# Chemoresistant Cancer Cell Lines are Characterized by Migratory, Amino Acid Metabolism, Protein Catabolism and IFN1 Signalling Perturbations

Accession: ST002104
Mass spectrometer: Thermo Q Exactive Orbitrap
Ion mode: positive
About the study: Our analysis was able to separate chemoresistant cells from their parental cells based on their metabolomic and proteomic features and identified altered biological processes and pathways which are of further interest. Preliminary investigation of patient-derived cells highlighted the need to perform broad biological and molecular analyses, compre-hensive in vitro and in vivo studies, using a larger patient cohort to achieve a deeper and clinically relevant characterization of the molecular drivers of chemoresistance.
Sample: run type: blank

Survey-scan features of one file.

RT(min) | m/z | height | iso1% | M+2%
10.03 | 144.9666 | 1.9e6 | - | -
10.09 | 145.0050 | 2.0e6 | - | -
10.10 | 144.9377 | 2.4e6 | - | -
10.15 | 144.9975 | 3.7e6 | - | -
10.15 | 144.9619 | 3.1e6 | - | -
10.15 | 146.9961 | 1.7e6 | - | -
10.15 | 106.0863 | 1.7e6 | - | -
10.19 | 105.9537 | 1.8e7 | - | -
10.19 | 118.0864 | 1.6e7 | - | -
10.19 | 144.9869 | 1.1e7 | - | -
10.19 | 112.0870 | 6.4e6 | - | -
10.19 | 104.0707 | 4.5e6 | - | -
10.19 | 146.9896 | 3.7e6 | - | -
10.19 | 162.9846 | 2.9e6 | - | -
10.19 | 95.0604 | 2.3e6 | - | -
10.25 | 145.0016 | 3.9e6 | - | -
10.25 | 144.9664 | 2.3e6 | - | -
10.25 | 146.9998 | 1.8e6 | - | -
10.32 | 145.0049 | 1.7e6 | - | -
10.47 | 145.0260 | 1.8e6 | - | -
10.48 | 246.8762 | 1.7e6 | - | -
10.56 | 242.8806 | 3.0e6 | - | -
10.63 | 144.9665 | 1.3e6 | - | -
10.80 | 105.9537 | 1.3e7 | - | -
10.83 | 144.9655 | 1.9e6 | - | -
10.89 | 144.9606 | 2.6e6 | - | -
10.92 | 144.9649 | 2.1e6 | - | -
10.98 | 250.0510 | 2.1e6 | - | -
11.01 | 146.9853 | 3.6e6 | - | -
11.12 | 145.0047 | 2.2e6 | - | -
11.12 | 164.9815 | 1.6e6 | - | -
11.20 | 105.9537 | 1.3e7 | - | -
11.20 | 121.9581 | 1.8e6 | - | -
11.21 | 144.9591 | 1.7e6 | - | -
11.27 | 123.9644 | 3.2e6 | - | -
11.29 | 144.9355 | 1.7e6 | - | -
11.33 | 104.0707 | 2.8e6 | - | -
11.35 | 192.1384 | 1.6e7 | - | -
11.36 | 145.0016 | 4.5e6 | - | -
11.36 | 144.9596 | 2.0e6 | - | -
11.38 | 145.0293 | 2.0e6 | - | -
11.39 | 193.1419 | 2.7e6 | - | -
11.44 | 145.0059 | 1.7e6 | - | -
11.53 | 145.0043 | 3.4e6 | - | -
11.54 | 146.9597 | 1.8e6 | - | -
11.54 | 147.0032 | 1.6e6 | - | -
11.56 | 104.0707 | 2.8e6 | - | -
11.57 | 212.0740 | 1.4e6 | - | -
11.68 | 144.9615 | 3.6e6 | - | -
11.73 | 145.0010 | 4.5e6 | - | -
11.77 | 144.9353 | 1.6e6 | - | -
11.82 | 212.0952 | 1.7e8 | 7 | 5
11.82 | 194.1177 | 3.3e6 | - | -
11.83 | 234.0770 | 1.2e7 | - | -
11.88 | 144.9665 | 2.0e6 | - | -
11.89 | 133.1337 | 1.1e7 | 7 | -
11.89 | 227.6770 | 1.4e6 | - | -
11.94 | 214.1000 | 1.6e6 | - | -
11.98 | 144.9627 | 3.3e6 | - | -
11.98 | 104.0708 | 2.9e6 | - | -
11.98 | 132.9648 | 2.5e6 | - | -
12.01 | 146.9924 | 2.3e6 | - | -
12.01 | 212.1161 | 1.4e6 | - | -
12.06 | 145.0049 | 1.8e6 | - | -
12.12 | 224.1281 | 5.0e6 | - | -
12.12 | 341.7638 | 1.9e6 | - | -
12.20 | 145.0013 | 2.0e6 | - | -
12.35 | 145.0008 | 3.5e6 | - | -
12.35 | 147.0000 | 1.6e6 | - | -
12.35 | 276.7277 | 1.5e6 | - | -
12.35 | 156.0768 | 1.5e6 | - | -
12.36 | 144.9664 | 2.2e6 | - | -
12.46 | 145.0047 | 2.4e6 | - | -
12.65 | 145.0008 | 3.4e6 | - | -
12.65 | 144.9610 | 3.1e6 | - | -
12.65 | 146.9992 | 1.5e6 | - | -
12.68 | 144.9665 | 2.0e6 | - | -
12.88 | 145.0041 | 2.2e6 | - | -
12.90 | 244.8785 | 3.5e6 | - | -
12.90 | 144.9629 | 2.9e6 | - | -
13.03 | 146.9962 | 1.4e6 | - | -
13.09 | 144.9977 | 3.2e6 | - | -
13.11 | 145.0049 | 1.6e6 | - | -
13.14 | 149.1286 | 2.0e6 | - | -
13.24 | 145.0267 | 1.7e6 | - | -
13.31 | 145.0005 | 3.2e6 | - | -
13.41 | 117.1388 | 2.3e6 | - | -
13.53 | 145.0011 | 2.9e6 | - | -
13.55 | 144.9667 | 2.7e6 | - | -
13.59 | 146.9682 | 1.6e6 | - | -
13.64 | 144.9978 | 2.8e6 | - | -
13.65 | 144.9629 | 2.7e6 | - | -
13.73 | 145.0046 | 1.8e6 | - | -
13.76 | 145.0011 | 3.1e6 | - | -
13.76 | 146.9996 | 1.4e6 | - | -
13.76 | 128.9708 | 1.4e6 | - | -
13.90 | 128.9369 | 1.4e6 | - | -
13.91 | 352.2532 | 2.9e6 | - | -
13.91 | 145.0032 | 2.5e6 | - | -
13.91 | 128.9712 | 1.6e6 | - | -
13.93 | 144.9666 | 2.1e6 | - | -
14.00 | 144.9349 | 1.4e6 | - | -
14.06 | 130.9665 | 4.6e6 | - | -
14.09 | 351.2503 | 2.3e7 | 46 | -
14.09 | 145.0044 | 2.2e6 | - | -
14.09 | 128.9724 | 1.6e6 | - | -
14.17 | 144.9600 | 1.7e6 | - | -
14.17 | 128.9348 | 1.5e6 | - | -
14.26 | 128.9434 | 1.9e6 | - | -
14.27 | 144.9633 | 2.3e6 | - | -
14.27 | 128.9369 | 2.1e6 | - | -
14.29 | 395.2153 | 2.2e6 | - | -
14.35 | 144.9727 | 2.4e6 | - | -
14.36 | 362.7428 | 3.3e6 | - | -
14.38 | 144.9705 | 2.5e6 | - | -
14.44 | 128.9380 | 2.6e6 | - | -
14.44 | 128.9707 | 2.6e6 | - | -
14.44 | 144.9635 | 2.5e6 | - | -
14.44 | 145.0034 | 2.3e6 | - | -
14.48 | 362.2413 | 6.6e6 | 14 | -
14.48 | 128.9336 | 1.6e6 | - | -
14.51 | 128.9430 | 2.3e6 | - | -
14.59 | 128.9614 | 2.8e6 | - | -
14.64 | 128.9708 | 2.9e6 | - | -
14.64 | 145.0026 | 2.5e6 | - | -
14.65 | 128.9457 | 2.0e6 | - | -
14.68 | 128.9346 | 2.1e6 | - | -
14.71 | 128.9433 | 2.5e6 | - | -
14.71 | 128.9372 | 2.3e6 | - | -
14.71 | 590.8567 | 1.9e6 | - | -
14.82 | 128.9729 | 2.1e6 | - | -
14.83 | 128.9339 | 1.5e6 | - | -
14.85 | 702.4960 | 2.9e6 | - | -
14.85 | 864.7861 | 1.4e6 | - | -
14.89 | 128.9696 | 2.0e6 | - | -
14.89 | 145.0012 | 1.6e6 | - | -
15.00 | 128.9714 | 3.2e6 | - | -
15.00 | 145.0046 | 2.0e6 | - | -
15.01 | 128.9574 | 4.7e6 | - | -
15.06 | 128.9367 | 3.4e6 | - | -
15.06 | 144.9637 | 2.1e6 | - | -
15.10 | 404.2328 | 2.3e6 | - | -
15.13 | 475.3256 | 2.3e7 | - | -
15.18 | 128.9346 | 3.6e6 | - | -
15.18 | 128.9740 | 2.5e6 | - | -
15.18 | 144.9598 | 2.2e6 | - | -
15.21 | 88.9786 | 1.4e6 | - | -
15.24 | 105.0425 | 3.8e6 | - | -
15.24 | 128.9435 | 2.8e6 | - | -
15.27 | 665.8215 | 1.4e6 | - | -
15.28 | 969.2768 | 1.9e6 | 139 | -
15.30 | 663.8474 | 5.2e6 | - | -
15.30 | 477.3317 | 1.5e6 | - | -
15.31 | 611.8688 | 3.0e6 | - | -
15.33 | 152.9485 | 5.2e6 | - | -
15.33 | 128.9351 | 3.1e6 | - | -
15.34 | 486.8383 | 4.9e6 | - | -
15.34 | 88.9790 | 1.5e6 | - | -
15.43 | 249.1573 | 7.0e6 | - | -
15.43 | 527.8873 | 4.2e6 | - | -
15.43 | 720.7749 | 1.9e6 | - | -
15.43 | 144.9631 | 1.4e6 | - | -
15.43 | 1169.7162 | 1.4e6 | - | -
15.45 | 633.8503 | 3.1e6 | - | -
15.45 | 528.8885 | 2.5e6 | - | -
15.48 | 1010.7681 | 5.8e6 | - | -
15.48 | 128.9434 | 2.8e6 | - | -
15.48 | 154.9468 | 2.7e6 | - | -
15.50 | 1137.7458 | 2.7e6 | - | -
15.50 | 823.7971 | 1.4e6 | - | -
15.51 | 1231.7155 | 2.6e6 | - | -
15.54 | 358.8931 | 6.0e6 | - | -
15.54 | 487.8692 | 1.8e6 | - | -
15.56 | 170.9503 | 1.4e6 | - | -
15.57 | 128.9613 | 3.7e6 | - | -
15.57 | 1167.7415 | 1.9e6 | - | -
15.59 | 833.7842 | 1.4e6 | - | -
15.60 | 128.9724 | 2.9e6 | - | -
15.60 | 314.9031 | 1.4e6 | - | -
15.60 | 145.0042 | 1.3e6 | - | -
15.62 | 128.9456 | 2.4e6 | - | -
15.63 | 129.9570 | 6.5e6 | - | -
15.63 | 128.9574 | 5.6e6 | - | -
15.63 | 1242.7081 | 3.5e6 | - | -
15.63 | 1221.7273 | 3.0e6 | - | -
15.63 | 550.8707 | 1.9e6 | - | -
15.63 | 1273.7060 | 1.7e6 | - | -
15.63 | 958.2860 | 1.6e6 | - | -
15.65 | 212.9359 | 1.8e7 | - | -
15.65 | 1012.7402 | 1.9e6 | - | -
15.65 | 802.8144 | 1.7e6 | - | -
15.66 | 570.8472 | 1.6e7 | - | -
15.66 | 758.8201 | 7.6e6 | - | -
15.66 | 601.8476 | 2.0e6 | - | -
15.66 | 1138.7394 | 1.8e6 | - | -
15.66 | 812.3041 | 1.5e6 | - | -
15.68 | 340.8817 | 4.4e7 | 4 | -
15.68 | 937.7766 | 3.7e6 | - | -
15.68 | 832.3130 | 2.2e6 | - | -
15.68 | 886.7944 | 1.6e6 | - | -
15.71 | 1147.7337 | 3.4e6 | 29 | -
15.72 | 1041.7694 | 3.6e6 | - | -
15.72 | 1105.7419 | 3.5e6 | - | -
15.72 | 128.9344 | 3.2e6 | - | -
15.72 | 1116.7422 | 2.2e6 | - | -
15.74 | 446.8455 | 1.9e7 | - | -
15.74 | 853.7931 | 4.8e6 | - | -
15.74 | 811.8028 | 4.7e6 | - | -
15.74 | 658.7741 | 2.0e6 | - | -
15.75 | 274.9102 | 6.9e7 | - | -
15.75 | 130.9578 | 3.8e6 | - | -
15.75 | 1125.7504 | 2.7e6 | - | -
15.75 | 655.8329 | 1.6e6 | - | -
15.77 | 168.9461 | 1.2e8 | - | -
15.77 | 296.9181 | 5.5e7 | - | -
15.77 | 526.8838 | 5.0e7 | - | -
15.77 | 380.9005 | 4.6e7 | - | -
15.77 | 358.9186 | 2.3e7 | - | -
15.77 | 128.9720 | 2.7e6 | - | -
15.77 | 843.3041 | 2.5e6 | - | -
15.77 | 863.8142 | 2.0e6 | - | -
15.77 | 128.9922 | 1.5e6 | - | -
15.77 | 1222.7194 | 1.4e6 | - | -
15.77 | 927.7873 | 1.4e6 | - | -
15.78 | 968.7762 | 1.6e7 | - | -
15.78 | 747.8301 | 6.3e6 | 16 | -
15.78 | 717.3314 | 1.5e6 | - | -
15.78 | 780.8080 | 1.4e6 | - | -
15.78 | 612.8716 | 1.4e6 | - | -
15.80 | 424.8640 | 1.5e7 | - | -
15.80 | 873.8031 | 5.6e6 | 20 | -
15.80 | 685.8291 | 3.7e6 | - | -
15.80 | 1209.7320 | 1.6e6 | - | -
15.81 | 464.8831 | 2.7e7 | - | -
15.81 | 1083.7593 | 2.7e6 | - | -
15.81 | 782.7744 | 2.4e6 | - | -
15.81 | 885.2957 | 2.1e6 | 165 | -
15.81 | 128.9160 | 1.5e6 | - | -
15.83 | 1220.7253 | 1.2e7 | - | -
15.83 | 530.8283 | 4.5e6 | - | -
15.83 | 614.8102 | 4.4e6 | - | -
15.83 | 727.8208 | 4.2e6 | - | -
15.83 | 759.3218 | 2.1e6 | - | -
15.84 | 380.8749 | 2.3e7 | - | -
15.84 | 1189.7252 | 3.3e6 | - | -
15.84 | 643.8383 | 2.6e6 | - | -
15.84 | 696.8141 | 1.7e6 | - | -
15.84 | 1053.2610 | 1.6e6 | 169 | -
15.86 | 716.8294 | 2.8e7 | - | -
15.86 | 694.8473 | 2.7e7 | - | -
15.86 | 778.8295 | 2.2e7 | - | -
15.86 | 106.9717 | 1.4e7 | - | -
15.86 | 1052.7598 | 1.2e7 | 22 | -
15.86 | 946.7940 | 1.2e7 | 17 | -
15.86 | 319.9035 | 2.6e6 | - | -
15.86 | 748.3303 | 2.0e6 | - | -
15.87 | 1262.7152 | 1.9e6 | - | -
15.89 | 252.9283 | 2.2e7 | - | -
15.89 | 842.8025 | 8.2e6 | - | -
15.89 | 128.9574 | 5.8e6 | - | -
15.89 | 1021.7593 | 3.9e6 | 28 | -
15.89 | 1200.7207 | 2.4e6 | - | -
15.89 | 169.9495 | 1.8e6 | - | -
15.89 | 804.7566 | 1.6e6 | - | -
15.89 | 144.9937 | 1.5e6 | - | -
15.90 | 548.8658 | 3.3e7 | - | -
15.90 | 486.8658 | 2.3e7 | - | -
15.90 | 990.7592 | 5.4e6 | - | -
15.90 | 105.0425 | 5.3e6 | - | -
15.90 | 957.7852 | 4.9e6 | - | -
15.90 | 895.7849 | 4.3e6 | 22 | -
15.90 | 636.7915 | 3.1e6 | - | -
15.90 | 128.9435 | 2.9e6 | - | -
15.90 | 896.2867 | 1.8e6 | - | -
15.90 | 1137.2414 | 1.5e6 | - | -
15.90 | 917.7669 | 1.4e6 | - | -
15.90 | 1190.7248 | 1.4e6 | - | -
15.92 | 632.8472 | 3.0e7 | - | -
15.92 | 676.8106 | 7.6e6 | - | -
15.92 | 1198.7438 | 4.5e6 | - | -
15.92 | 698.7937 | 4.4e6 | - | -
15.92 | 999.7765 | 4.3e6 | - | -
15.92 | 190.9540 | 1.5e6 | - | -
15.92 | 854.2950 | 1.4e6 | - | -
15.93 | 128.9536 | 4.7e8 | - | -
15.93 | 610.8652 | 2.7e7 | - | -
15.93 | 654.8293 | 1.3e7 | - | -
15.93 | 1114.7597 | 1.2e7 | 17 | -
15.93 | 789.8207 | 6.5e6 | 20 | -
15.93 | 831.8125 | 6.3e6 | - | -
15.93 | 465.8865 | 2.0e6 | - | -
15.93 | 403.8860 | 1.7e6 | - | -
15.93 | 759.8230 | 1.4e6 | - | -
15.93 | 664.3499 | 1.4e6 | - | -
15.95 | 442.9010 | 1.5e7 | - | -
15.95 | 801.8147 | 3.8e6 | - | -
15.95 | 864.7843 | 2.3e6 | - | -
15.96 | 705.8385 | 5.8e6 | - | -
15.96 | 915.7946 | 4.8e6 | - | -
15.96 | 1180.7066 | 1.8e6 | - | -
15.98 | 1136.7424 | 1.5e7 | - | -
15.98 | 822.7940 | 8.5e6 | - | -
15.98 | 926.7857 | 6.3e6 | - | -
15.98 | 1094.7508 | 4.8e6 | - | -
15.98 | 1074.7411 | 4.4e6 | - | -
15.98 | 769.8109 | 4.4e6 | - | -
15.98 | 695.8506 | 3.1e6 | - | -
15.98 | 128.9371 | 2.6e6 | - | -
15.98 | 1032.7598 | 2.5e6 | - | -
15.98 | 128.9731 | 2.5e6 | - | -
15.98 | 1096.7224 | 1.7e6 | - | -
15.98 | 1179.2335 | 1.6e6 | - | -
15.98 | 843.8040 | 1.6e6 | - | -
15.98 | 144.9937 | 1.5e6 | - | -
15.98 | 415.2235 | 1.4e6 | - | -
16.01 | 801.3133 | 2.5e6 | - | -
16.01 | 579.8659 | 1.4e6 | - | -
16.02 | 800.8117 | 2.8e7 | - | -
16.02 | 1011.7687 | 1.3e6 | - | -
16.04 | 381.9040 | 2.6e6 | - | -
16.04 | 297.9217 | 2.5e6 | - | -
16.04 | 790.3220 | 1.7e6 | - | -
16.04 | 398.8851 | 1.7e6 | - | -
16.04 | 88.9790 | 1.6e6 | - | -
16.05 | 318.8999 | 5.6e7 | - | -
16.05 | 402.8823 | 2.7e7 | - | -
16.05 | 105.0425 | 4.7e6 | - | -
16.05 | 717.8329 | 3.6e6 | 37 | -
16.05 | 886.7936 | 1.5e6 | - | -
16.05 | 1064.2523 | 1.5e6 | - | -
16.05 | 443.9052 | 1.4e6 | - | -
16.07 | 234.9178 | 1.2e8 | - | -
16.07 | 884.7940 | 2.3e7 | - | -
16.07 | 1030.7774 | 1.2e7 | - | -
16.07 | 552.8094 | 7.2e6 | - | -
16.07 | 760.7928 | 3.2e6 | - | -
16.07 | 844.7746 | 2.0e6 | - | -
16.07 | 241.8811 | 1.6e6 | - | -
16.07 | 447.8501 | 1.5e6 | - | -
16.10 | 274.9346 | 1.5e7 | - | -
16.10 | 1063.7504 | 3.4e6 | - | -
16.10 | 147.9981 | 2.1e6 | - | -
16.10 | 1011.2687 | 1.8e6 | - | -
16.10 | 1251.7235 | 1.5e6 | - | -
16.10 | 770.3129 | 1.4e6 | 52 | -
16.11 | 862.8116 | 1.3e7 | - | -
16.11 | 508.8469 | 7.8e6 | 9 | -
16.11 | 549.8691 | 3.1e6 | - | -
16.11 | 621.8563 | 3.0e6 | - | -
16.11 | 780.8052 | 1.7e6 | - | -
16.13 | 738.8117 | 1.0e7 | 11 | -
16.13 | 927.2869 | 1.9e6 | - | -
16.13 | 948.7756 | 1.8e6 | - | -
16.13 | 1000.2769 | 1.6e6 | - | -
16.14 | 1158.7245 | 4.7e6 | - | -
16.14 | 128.9619 | 4.0e6 | - | -
16.14 | 779.8329 | 2.8e6 | - | -
16.14 | 928.7579 | 2.3e6 | - | -
16.14 | 874.3042 | 1.7e6 | - | -
16.14 | 707.8102 | 1.4e6 | - | -
16.16 | 275.9138 | 2.2e6 | - | -
16.17 | 674.8381 | 5.5e6 | - | -
16.17 | 916.2960 | 2.1e6 | - | -
16.17 | 298.9226 | 1.4e6 | - | -
16.19 | 1178.7345 | 3.9e6 | - | -
16.19 | 979.7673 | 3.6e6 | 30 | -
16.19 | 382.9049 | 1.7e6 | - | -
16.19 | 1138.7385 | 1.5e6 | - | -
16.22 | 592.8335 | 6.4e6 | - | -
16.22 | 128.9666 | 2.0e6 | - | -
16.22 | 571.8510 | 1.6e6 | - | -
16.23 | 906.7761 | 6.6e6 | - | -
16.23 | 706.3401 | 1.4e6 | - | -
16.26 | 208.9385 | 5.7e6 | - | -
16.26 | 128.9920 | 1.6e6 | - | -
16.34 | 476.3289 | 7.2e6 | - | -
16.37 | 128.9700 | 3.2e6 | - | -
16.37 | 359.9223 | 1.5e6 | - | -
16.40 | 1031.7797 | 2.2e6 | - | -
16.42 | 780.8065 | 1.4e6 | - | -
16.43 | 128.9404 | 1.8e6 | - | -
16.49 | 128.9391 | 2.4e6 | - | -
16.49 | 144.9635 | 1.4e6 | - | -
16.51 | 634.8532 | 1.5e6 | - | -
16.52 | 128.9666 | 2.0e6 | - | -
16.57 | 128.9361 | 2.8e6 | - | -
16.61 | 1032.7711 | 1.6e6 | - | -
16.69 | 701.4928 | 7.3e6 | - | -
16.69 | 128.9399 | 1.9e6 | - | -
16.70 | 362.2413 | 7.0e6 | 44 | -
16.84 | 234.0771 | 3.4e6 | - | -
16.84 | 144.9582 | 1.4e6 | - | -
16.90 | 351.2503 | 2.1e7 | 43 | -
16.90 | 395.2152 | 1.8e6 | 30 | -
17.00 | 352.2533 | 2.7e6 | - | -
17.00 | 144.9667 | 1.7e6 | - | -
17.03 | 145.0045 | 2.5e6 | - | -
17.03 | 128.9374 | 1.8e6 | - | -
17.03 | 128.9718 | 1.7e6 | - | -
17.03 | 146.9601 | 1.4e6 | - | -
